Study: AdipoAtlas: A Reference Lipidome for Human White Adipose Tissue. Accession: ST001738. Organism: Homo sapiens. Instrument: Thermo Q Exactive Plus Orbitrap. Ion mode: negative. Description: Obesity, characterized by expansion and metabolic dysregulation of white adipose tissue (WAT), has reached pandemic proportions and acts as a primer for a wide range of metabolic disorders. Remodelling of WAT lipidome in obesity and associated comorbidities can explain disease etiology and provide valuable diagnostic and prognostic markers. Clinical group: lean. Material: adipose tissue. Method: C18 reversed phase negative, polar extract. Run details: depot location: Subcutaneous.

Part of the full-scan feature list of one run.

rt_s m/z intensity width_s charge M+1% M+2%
1059 165.040 3.8e4 9 - - -
1060 792.554 3.3e5 16 1 52 14
1060 680.507 3.0e5 9 1 44 10
1060 206.972 2.1e5 5 - - -
1061 879.594 1.4e5 11 - - -
1061 656.546 7.5e4 10 - - -
1061 766.538 4.8e4 11 1 49 -
1062 911.571 4.5e4 7 1 58 -
1062 814.597 3.1e5 11 1 48 -
1062 657.550 4.7e4 9 - - -
1062 882.583 3.7e4 9 - - -
1064 788.581 5.4e5 11 1 44 14
1064 843.583 1.8e5 10 1 43 16
1064 856.567 6.2e4 8 - - -
1064 914.534 5.8e4 11 - - -
1064 778.603 5.3e4 10 - - -
1064 818.569 4.6e4 9 - - -
1064 816.603 3.5e4 11 - - -
1067 184.007 1.7e5 6 - - -
1067 848.553 3.5e4 14 - - -
1068 100.904 1.4e5 8 - - -
1068 715.572 5.0e4 10 1 56 -
1068 748.548 4.7e4 11 1 53 -
1068 796.542 3.4e4 17 1 58 -
1069 872.562 9.0e5 20 1 53 15
1069 846.546 2.7e5 18 1 45 -
1069 736.528 2.1e5 12 1 49 14
1069 184.007 1.9e5 4 - - -
1069 794.546 1.0e5 20 - - -
1069 800.580 6.8e4 13 1 58 -
1069 790.538 6.2e4 8 1 51 -
1069 145.050 5.3e4 517 - - -
1069 827.627 4.5e4 13 1 53 -
1069 201.146 3.9e4 13 - - -
1069 770.568 3.7e4 3 1 44 -
1069 744.552 9.5e4 3 1 28 -
1069 934.533 7.1e4 20 1 56 21
1069 942.556 3.8e4 9 - - -
1070 804.607 5.5e4 10 - - -
1070 795.549 5.3e4 24 - - -
